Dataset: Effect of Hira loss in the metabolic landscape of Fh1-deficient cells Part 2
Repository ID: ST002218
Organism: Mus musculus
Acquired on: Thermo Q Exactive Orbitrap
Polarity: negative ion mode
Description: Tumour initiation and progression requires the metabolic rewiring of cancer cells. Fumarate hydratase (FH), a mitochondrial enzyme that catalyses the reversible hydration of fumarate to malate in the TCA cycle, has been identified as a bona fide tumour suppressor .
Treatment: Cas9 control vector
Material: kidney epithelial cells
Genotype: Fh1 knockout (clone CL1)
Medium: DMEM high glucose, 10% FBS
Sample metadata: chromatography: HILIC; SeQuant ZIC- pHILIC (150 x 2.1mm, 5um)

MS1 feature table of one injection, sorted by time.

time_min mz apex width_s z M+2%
1.35 209.086 2.5e5 7 - -
1.35 271.228 2.3e5 14 - -
1.35 449.136 2.0e5 16 - -
1.35 267.233 2.0e5 12 - -
1.35 307.156 2.0e5 9 - -
1.35 869.532 1.8e5 10 - -
1.35 291.197 1.8e5 16 - -
1.35 225.186 1.4e5 6 - -
1.35 313.275 1.4e5 14 - -
1.35 741.527 1.4e5 14 - -
1.35 344.245 1.4e5 9 - -
1.35 272.169 1.3e5 5 - -
1.35 358.224 1.1e5 7 - -
1.37 269.140 9.2e5 10 - -
1.37 236.106 8.0e5 9 - -
1.37 404.151 7.6e5 15 1 -
1.37 221.155 7.3e5 14 - -
1.37 411.240 7.1e5 14 1 -
1.37 239.060 6.9e5 15 - -
1.37 341.306 6.8e5 16 1 -
1.37 389.328 6.3e5 15 1 -
1.37 522.284 4.3e5 13 - -
1.37 357.149 3.7e5 14 1 -
1.37 349.145 3.4e5 10 - -
1.37 329.235 3.4e5 16 - -
1.37 325.166 3.3e5 10 - -
1.37 874.620 3.0e5 21 - -
1.37 305.249 2.9e5 16 - -
1.37 296.132 2.5e5 8 - -
1.37 242.122 2.2e5 8 - -
1.37 665.383 2.1e5 8 - -
1.37 195.139 2.1e5 9 - -
1.37 298.072 2.0e5 8 - -
1.37 402.135 1.7e5 15 - -
1.37 270.208 1.6e5 6 - -
1.37 281.176 1.5e5 8 - -
1.37 630.342 1.4e5 9 - -
1.37 283.156 1.2e5 8 - -
1.37 299.027 1.2e5 8 - -
1.37 420.146 1.2e5 15 - -
1.39 599.321 1.0e6 14 1 -
1.39 597.305 8.7e5 13 1 -
1.39 73.030 8.6e5 31 - -
1.39 353.049 7.6e5 10 1 -
1.39 365.140 7.1e5 10 1 -
1.39 764.565 6.2e5 19 1 -
1.39 621.306 5.5e5 14 - -
1.39 480.310 5.0e5 13 1 -
1.39 619.290 4.1e5 11 1 -
1.39 409.224 3.8e5 13 - -
1.39 571.289 3.7e5 11 - -
1.39 689.428 3.4e5 9 1 -
1.39 230.122 3.4e5 6 - -
1.39 761.549 3.3e5 17 - -
1.39 251.165 3.3e5 19 - -
1.39 427.234 2.9e5 11 - -
1.39 526.296 2.8e5 13 - -
1.39 415.344 2.8e5 16 - -
1.39 98.813 2.8e5 14 - -
1.39 295.134 2.7e5 6 - -
1.39 343.322 2.4e5 16 - -
1.39 223.028 2.2e5 16 - -
1.39 640.389 2.1e5 9 - -
1.39 492.347 1.7e5 13 - -
1.39 374.140 1.7e5 10 - -
1.39 315.254 1.6e5 6 - -
1.39 261.134 1.6e5 8 - -
1.39 297.171 1.5e5 13 - -
1.39 498.290 1.4e5 9 - -
1.39 435.252 1.4e5 10 - -
1.39 285.208 1.3e5 7 - -
1.39 295.156 1.3e5 8 - -
1.39 610.373 1.2e5 9 - -
1.39 595.290 1.1e5 6 - -
1.39 183.139 9.3e4 25 - -
1.41 315.291 1.1e6 16 1 -
1.41 478.294 9.6e5 11 1 -
1.41 351.218 7.3e5 9 1 -
1.41 135.066 6.8e5 10 - -
1.41 216.106 5.7e5 6 - -
1.41 502.296 3.3e5 11 - -
1.41 209.155 2.6e5 9 - -
1.41 207.139 2.3e5 11 - -
1.41 467.278 2.3e5 11 - -
1.41 569.274 2.2e5 9 - -
1.41 235.134 2.1e5 14 - -
1.41 215.129 1.8e5 14 - -
1.41 474.235 1.5e5 10 - -
1.41 313.239 1.4e5 11 - -
1.41 494.253 1.4e5 5 - -
1.41 568.363 1.3e5 13 - -
1.41 421.241 1.0e5 10 - -
1.43 436.284 1.1e6 11 1 -
1.43 343.171 1.0e6 16 - -
1.43 524.279 1.0e6 14 1 -
1.43 584.358 6.5e5 13 1 -
1.43 498.263 5.0e5 10 - -
1.43 395.265 4.2e5 10 - -
1.43 462.299 3.8e5 13 - -
1.43 241.145 3.6e5 15 - -
1.43 211.134 3.4e5 11 - -
1.43 322.166 2.5e5 11 - -
1.43 265.181 2.2e5 11 - -
1.43 300.088 2.1e5 8 - -
1.43 540.332 2.0e5 8 - -
1.43 466.330 2.0e5 11 - -
1.43 213.150 2.0e5 8 - -
1.43 313.166 1.8e5 15 - -
1.43 409.237 1.8e5 9 - -
1.43 199.134 1.8e5 23 - -
1.43 229.145 1.6e5 10 - -
1.43 476.278 1.4e5 9 - -
1.43 311.151 1.4e5 6 - -
1.45 202.091 6.2e5 6 - -
1.45 464.315 5.2e5 13 1 -
1.45 450.263 3.9e5 10 1 -
1.45 542.347 3.5e5 10 1 -
1.45 223.134 2.4e5 18 - -
1.45 604.327 2.2e5 9 - -
1.45 372.161 1.8e5 20 - -
1.45 369.192 1.8e5 6 - -
1.45 173.118 1.7e5 9 - -
1.45 224.057 1.5e5 10 - -
1.45 580.326 1.5e5 6 - -
1.45 169.123 1.4e5 11 - -
1.45 225.150 1.3e5 11 - -
1.45 407.221 1.1e5 5 - -
1.45 262.145 1.1e5 10 - -
1.45 71.014 1.0e5 13 - -
1.45 267.124 1.0e5 8 - -
1.45 151.076 9.2e4 11 - -
1.47 353.234 4.6e5 9 - -
1.47 373.143 3.2e5 11 - -
1.47 166.040 2.8e5 9 - -
1.47 452.279 2.8e5 10 - -
1.47 528.293 2.0e5 5 - -
1.47 253.087 2.0e5 5 - -
1.47 329.162 1.9e5 10 - -
1.47 475.171 1.7e5 10 - -
1.47 307.167 1.4e5 15 - -
1.47 271.155 1.2e5 9 - -
1.47 240.144 1.1e5 9 - -
1.49 285.126 1.2e6 6 1 -
1.49 554.311 8.1e5 10 1 -
1.49 438.300 6.7e5 10 1 -
1.49 238.109 5.7e5 10 - -
1.49 211.098 4.9e5 6 - -
1.49 167.108 3.7e5 5 - -
1.49 251.129 3.5e5 6 - -
1.49 167.038 3.3e5 8 - -
1.49 341.281 3.2e5 5 - -
1.49 353.161 2.9e5 10 - -
1.49 355.177 2.9e5 5 - -
1.49 381.204 2.7e5 11 - -
1.49 344.174 2.7e5 15 - -
1.49 185.118 2.2e5 9 - -
1.49 255.124 2.0e5 13 - -
1.49 375.159 1.9e5 14 - -
1.49 153.092 1.7e5 9 - -
1.49 248.973 1.5e5 11 - -
1.49 297.135 1.2e5 10 - -
1.49 167.071 1.0e5 8 - -
1.51 301.121 5.2e5 5 - -
1.51 227.093 3.8e5 11 - -
1.51 229.108 3.3e5 6 - -
1.51 378.242 2.9e5 6 - -
1.51 257.103 2.8e5 6 - -
1.51 271.119 2.7e5 9 - -
1.51 633.377 2.7e5 11 - -
1.51 213.113 2.5e5 6 - -
1.51 225.113 2.4e5 5 - -
1.51 227.129 2.4e5 13 - -
1.51 217.087 2.2e5 6 - -
1.51 257.140 2.1e5 14 - -
1.51 239.093 2.1e5 13 - -
1.51 197.082 2.0e5 6 - -
1.51 187.097 2.0e5 23 - -
1.51 243.124 2.0e5 9 - -
1.51 269.103 1.9e5 7 - -
1.51 201.113 1.8e5 10 - -
1.51 163.077 1.7e5 8 - -
1.51 273.135 1.7e5 13 - -
1.51 386.183 1.6e5 5 - -
1.51 209.082 1.6e5 7 - -
1.51 217.108 1.4e5 8 - -
1.51 191.129 1.3e5 9 - -
1.51 299.150 1.2e5 8 - -
1.51 287.150 1.1e5 5 - -
1.51 224.093 9.5e4 8 - -
1.54 213.078 6.2e5 6 - -
1.54 215.093 5.2e5 9 - -
1.54 172.098 4.1e5 6 - -
1.54 131.071 4.0e5 6 - -
1.54 231.135 3.7e5 5 - -
1.54 241.108 3.4e5 6 - -
1.54 199.098 3.1e5 10 - -
1.54 289.093 3.0e5 4 - -
1.54 243.087 3.0e5 16 - -
1.54 226.108 2.7e5 9 - -
1.54 258.146 2.7e5 5 - -
1.54 245.103 2.6e5 11 - -
1.54 192.067 2.4e5 6 - -
1.54 231.087 2.4e5 5 - -
1.54 206.082 2.3e5 5 - -
1.54 255.088 2.1e5 6 - -
1.54 283.119 2.0e5 6 - -
1.54 229.072 1.9e5 11 - -
1.54 259.119 1.6e5 5 - -
1.54 211.061 1.5e5 9 - -
1.54 173.082 1.4e5 6 - -
1.54 313.130 1.2e5 5 - -
1.56 178.051 1.2e6 8 - -
1.56 184.079 9.6e5 8 - -
1.56 84.009 6.3e5 13 - -
1.56 227.990 3.7e5 13 - -
1.56 153.072 3.4e5 8 - -
1.56 156.067 3.4e5 10 - -
1.56 366.166 3.3e5 5 - -
1.56 306.077 3.0e5 24 - -
1.56 157.051 2.8e5 25 - -
1.56 403.556 2.7e5 6 - -
1.56 136.071 2.2e5 4 - -
1.56 187.061 2.2e5 19 - -
1.56 523.271 2.1e5 6 - -
1.56 155.071 2.0e5 19 - -
1.56 170.082 2.0e5 6 - -
1.56 187.109 1.9e5 6 - -
1.56 111.009 1.9e5 13 - -
1.56 311.114 1.7e5 8 - -
1.58 96.970 7.1e5 14 - -
1.58 176.039 6.6e5 9 - -
1.58 310.130 5.7e5 6 - -
1.58 244.119 4.2e5 9 - -
1.58 201.077 3.8e5 23 - -
1.58 394.171 3.4e5 11 1 -
1.58 138.086 2.8e5 6 - -
1.58 201.088 2.8e5 8 - -
1.58 217.119 2.7e5 6 - -
1.58 208.065 2.2e5 9 - -
1.58 142.051 1.9e5 20 - -
1.58 105.038 1.8e5 10 - -
1.58 455.205 1.5e5 5 - -
1.58 143.035 1.3e5 28 - -
1.60 85.030 5.7e5 44 - -
1.60 146.082 3.7e5 9 - -
1.60 808.121 3.4e5 6 - -
1.60 147.030 3.2e5 21 - -
1.60 614.356 3.1e5 10 1 -
1.60 205.064 2.9e5 14 - -
1.60 88.040 2.8e5 21 - -
1.60 456.236 2.6e5 11 - -
1.60 401.187 2.5e5 6 - -
1.60 182.010 2.3e5 11 - -
1.60 254.080 1.9e5 11 - -
1.60 117.056 1.8e5 25 - -
1.60 183.102 1.6e5 10 - -
1.60 215.056 1.5e5 20 - -
1.60 119.035 1.4e5 28 - -
1.60 316.080 1.3e5 9 - -
1.60 112.986 1.1e5 25 - -
1.60 395.150 1.0e5 8 - -
1.60 183.048 9.3e4 5 - -
1.60 251.148 9.3e4 11 - -
1.60 427.176 8.8e4 5 - -
1.62 100.023 3.4e5 9 - -
1.62 144.012 2.5e5 9 - -
1.62 174.023 2.3e5 9 - -
1.62 424.176 1.7e5 6 - -
1.62 146.028 1.6e5 10 - -
1.62 298.030 1.2e5 10 - -
1.62 244.130 9.5e4 6 - -
1.62 237.091 8.6e4 9 - -
1.64 184.061 5.1e5 25 - -
1.64 187.007 3.3e5 13 - -
1.64 429.191 1.2e5 10 - -
1.64 185.046 1.1e5 18 - -
1.66 140.072 9.4e5 24 1 -
1.66 84.009 6.2e5 48 - -
1.66 242.104 1.8e5 24 - -
1.66 144.067 1.2e5 21 - -
1.66 300.028 1.1e5 11 - -
1.66 80.917 1.1e5 30 - -
1.66 247.082 8.6e4 8 - -
1.68 85.030 5.5e5 9 - -
1.68 173.046 2.0e5 21 - -
1.68 308.058 2.0e5 18 - -
1.68 194.049 1.5e5 9 - -
1.68 240.086 1.5e5 10 - -
1.68 94.993 1.2e5 18 - -
1.68 90.971 1.1e5 24 - -
1.70 192.034 4.2e5 10 - -
1.70 165.019 3.7e5 35 - -
1.70 162.023 2.2e5 9 - -
1.70 114.056 1.2e5 15 - -
1.70 203.104 1.0e5 11 - -
1.72 134.047 5.9e5 21 1 -
1.72 204.088 1.1e5 13 - -
1.72 252.088 1.0e5 11 - -
1.72 174.077 9.0e4 19 - -
1.74 73.030 8.0e5 13 - -
1.74 137.036 1.6e5 13 - -
1.74 216.088 1.4e5 15 - -
1.79 130.051 3.7e5 13 - -
1.79 146.046 2.8e5 11 - -
1.79 103.015 1.2e5 31 - -
1.79 219.186 1.1e5 20 - -
1.81 160.062 7.4e5 11 1 -
1.81 102.056 4.7e5 40 - -
1.81 164.035 2.3e5 31 - -
1.83 75.009 5.7e5 5 - -
1.83 132.013 3.8e5 9 - -
1.83 78.919 9.9e4 21 - -
1.83 123.902 9.0e4 28 - -
1.85 170.997 5.8e5 33 - -
1.87 94.981 9.3e5 68 - -
1.87 206.047 3.2e5 30 - -
1.87 250.037 1.9e5 20 - -
1.87 377.143 1.8e5 33 - -
1.89 118.051 2.7e5 23 - -
1.89 187.072 1.9e5 24 - -
1.89 154.037 1.2e5 30 - -
1.93 355.098 1.3e5 21 - -
1.93 272.019 9.8e4 20 - -
1.95 124.122 8.6e4 21 - -
1.98 103.999 4.5e5 36 - -
1.98 75.006 4.0e5 6 - -
2.00 524.287 3.5e5 28 1 -
2.00 75.026 1.3e5 10 - -
2.00 76.988 1.0e5 16 - -
2.02 73.030 8.8e5 19 - -
2.02 125.036 8.8e4 12 - -
2.04 75.014 2.8e5 15 - -
2.04 120.046 1.3e5 66 - -
2.04 347.146 1.0e5 5 - -
2.04 334.107 9.8e4 20 - -
2.04 315.291 8.5e4 10 - -
2.06 138.020 1.1e6 135 - -
2.06 77.013 7.5e5 11 - -
2.06 75.002 2.6e5 10 - -
2.06 75.013 1.9e5 5 - -
2.06 132.923 8.8e4 39 - -
2.08 75.011 6.1e5 10 - -
2.08 75.007 6.0e5 7 - -
2.08 74.991 4.1e5 14 - -
2.08 317.079 1.2e5 13 - -
2.08 99.009 9.5e4 44 - -
2.10 75.007 6.6e5 7 - -
2.10 75.001 2.2e5 9 - -
2.10 425.126 9.0e4 5 - -
2.12 75.015 3.7e5 7 - -
2.12 75.027 2.3e5 18 - -
2.12 190.010 1.1e5 8 - -
2.12 74.999 1.0e5 7 - -
2.14 150.017 2.4e5 21 - -
2.14 219.164 1.3e5 48 - -
2.14 222.122 8.9e4 35 - -
2.14 128.030 8.6e4 15 - -
2.16 164.072 5.3e5 29 - -
2.16 74.991 3.6e5 21 - -
2.16 339.123 2.1e5 21 - -
2.16 105.038 9.6e4 15 - -
2.18 279.060 1.3e5 19 - -
2.18 272.019 1.0e5 5 - -
2.21 75.012 2.4e5 25 - -
2.21 244.171 1.4e5 30 - -
2.23 235.155 8.5e4 16 - -
2.25 75.027 1.8e5 9 - -
2.25 297.109 1.3e5 18 - -
2.25 169.066 1.0e5 33 - -
2.25 115.004 9.4e4 5 - -
2.27 221.150 1.0e5 32 - -
2.27 194.082 9.7e4 11 - -
2.29 73.030 8.5e5 13 - -
2.31 139.023 1.1e5 78 - -
2.31 108.022 9.6e4 24 - -
2.31 111.045 9.3e4 8 - -
2.31 166.040 8.8e4 39 - -
2.33 98.949 2.3e5 8 - -
2.33 75.016 2.3e5 8 - -
2.33 200.174 9.4e4 25 - -
2.35 75.026 1.5e5 21 - -
2.35 141.924 1.0e5 9 - -
2.35 253.217 9.3e4 18 - -
2.37 75.017 1.6e5 6 - -
2.37 219.187 1.3e5 25 - -
2.37 169.123 1.3e5 69 - -
2.37 149.097 1.2e5 108 - -
2.37 108.996 1.1e5 37 - -
2.37 655.422 9.2e4 22 - -
2.39 172.991 1.0e5 6 - -
2.39 277.145 9.0e4 24 - -
2.41 119.071 1.0e5 35 - -
2.44 281.249 5.2e5 21 1 -
2.44 188.986 4.4e5 6 - -
2.44 149.061 1.1e5 35 - -
2.44 444.200 9.6e4 6 - -
2.44 175.061 9.5e4 11 - -
2.44 279.233 8.7e4 16 - -
2.48 330.171 1.1e5 27 - -
2.50 293.176 1.0e6 37 1 -
